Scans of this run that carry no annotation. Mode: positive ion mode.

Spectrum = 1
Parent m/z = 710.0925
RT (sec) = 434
peak,m/e,height
1,137.0677,50
2,530.7549,50
3,710.0895,100

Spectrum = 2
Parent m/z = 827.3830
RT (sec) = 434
peak,m/e,height
1,809.3697,3
2,810.0654,3
3,810.3934,6
4,824.8585,3
5,827.3869,100

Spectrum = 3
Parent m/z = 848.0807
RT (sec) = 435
peak,m/e,height
1,184.0630,50
2,421.0456,100
3,567.1674,50
4,613.9073,50
5,727.9838,50
6,733.8572,50
7,749.9210,50
8,829.8828,50
9,830.0851,50
10,832.0864,50
11,832.1147,50
12,848.0887,100

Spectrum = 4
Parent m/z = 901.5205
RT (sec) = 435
peak,m/e,height
1,609.1882,4
2,610.1736,4
3,610.2048,4
4,610.2396,4
5,766.1198,4
6,901.5193,100

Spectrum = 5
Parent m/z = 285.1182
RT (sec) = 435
peak,m/e,height
1,83.0593,3
2,84.0471,15
3,93.0464,4
4,95.0606,16
5,110.0733,100
6,130.0495,3
7,136.0906,6
8,156.0866,22
9,176.0833,3
10,178.0992,6
11,221.1058,3

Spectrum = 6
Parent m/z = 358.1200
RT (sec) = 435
peak,m/e,height
1,70.0635,100
2,84.0819,100
3,110.0762,33
4,112.1113,33
5,115.0405,33
6,123.0472,67
7,129.0977,33
8,130.0783,67
9,143.0291,67
10,147.1199,33
11,167.0758,67
12,184.0745,33
13,195.0707,33
14,226.1385,33
15,234.0936,33
16,243.0902,67
17,244.1517,67
18,244.1715,100
19,278.1606,33
20,282.1308,33
21,313.0995,33
22,341.0897,33
23,341.1079,33
24,341.1806,100

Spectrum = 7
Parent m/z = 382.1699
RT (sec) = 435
peak,m/e,height
1,70.0671,40
2,110.0674,100
3,120.9627,20
4,152.1199,20
5,156.0761,80
6,156.0866,20
7,169.0067,20
8,170.0917,20
9,181.1029,40
10,195.0648,20
11,207.1031,20
12,227.0968,20
13,235.1052,40
14,245.1056,20
15,364.1520,40
16,364.1788,20

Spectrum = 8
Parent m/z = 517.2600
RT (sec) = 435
peak,m/e,height
1,104.1045,50
2,129.0993,100
3,129.1089,100
4,185.0844,50
5,200.1393,50
6,228.1335,50
7,262.1244,50
8,262.1517,50
9,314.1771,100
10,333.1765,100
11,385.0899,50

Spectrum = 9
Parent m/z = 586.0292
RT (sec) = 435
peak,m/e,height
1,222.8959,11
2,222.9106,22
3,238.9517,11
4,238.9669,11
5,238.9821,11
6,250.0961,34
7,256.9786,11
8,268.1213,11
9,318.9248,34
10,318.9399,45
11,336.9190,22
12,336.9474,45
13,336.9655,11
14,374.0136,11
15,392.0509,11
16,414.9378,34
17,414.9579,22
18,432.9362,11
19,432.9595,56
20,432.9800,22
21,471.9944,100
22,472.0280,45
23,472.0524,11
24,567.9944,34
25,568.0347,56
26,568.0648,11
27,586.0360,11

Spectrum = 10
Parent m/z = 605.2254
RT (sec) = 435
peak,m/e,height
1,361.1335,50
2,459.1689,100
3,596.7938,50

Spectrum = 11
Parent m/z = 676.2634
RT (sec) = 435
peak,m/e,height
1,70.0647,11
2,86.0936,22
3,97.0244,11
4,136.0529,22
5,232.0748,43
6,232.0876,22
7,232.0962,32
8,348.0647,11
9,427.9944,11
10,428.0380,70
11,428.0700,22
12,444.0737,22
13,473.2102,11
14,511.0351,11
15,524.0266,22
16,524.0587,73
17,530.1984,11
18,542.0677,59
19,543.0432,11
20,564.0361,11
21,565.0545,11
22,664.1082,22
23,664.1517,22
24,676.2621,100

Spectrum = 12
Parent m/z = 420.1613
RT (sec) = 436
peak,m/e,height
1,104.1088,100
2,126.0504,7
3,147.1063,7
4,184.0879,7
5,216.1133,21
6,217.1101,7
7,257.3099,7
8,258.1130,62
9,258.1333,7
10,420.1553,7

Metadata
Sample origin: Homo sapiens
Acquired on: ABI Sciex 6600 TripleTOF
This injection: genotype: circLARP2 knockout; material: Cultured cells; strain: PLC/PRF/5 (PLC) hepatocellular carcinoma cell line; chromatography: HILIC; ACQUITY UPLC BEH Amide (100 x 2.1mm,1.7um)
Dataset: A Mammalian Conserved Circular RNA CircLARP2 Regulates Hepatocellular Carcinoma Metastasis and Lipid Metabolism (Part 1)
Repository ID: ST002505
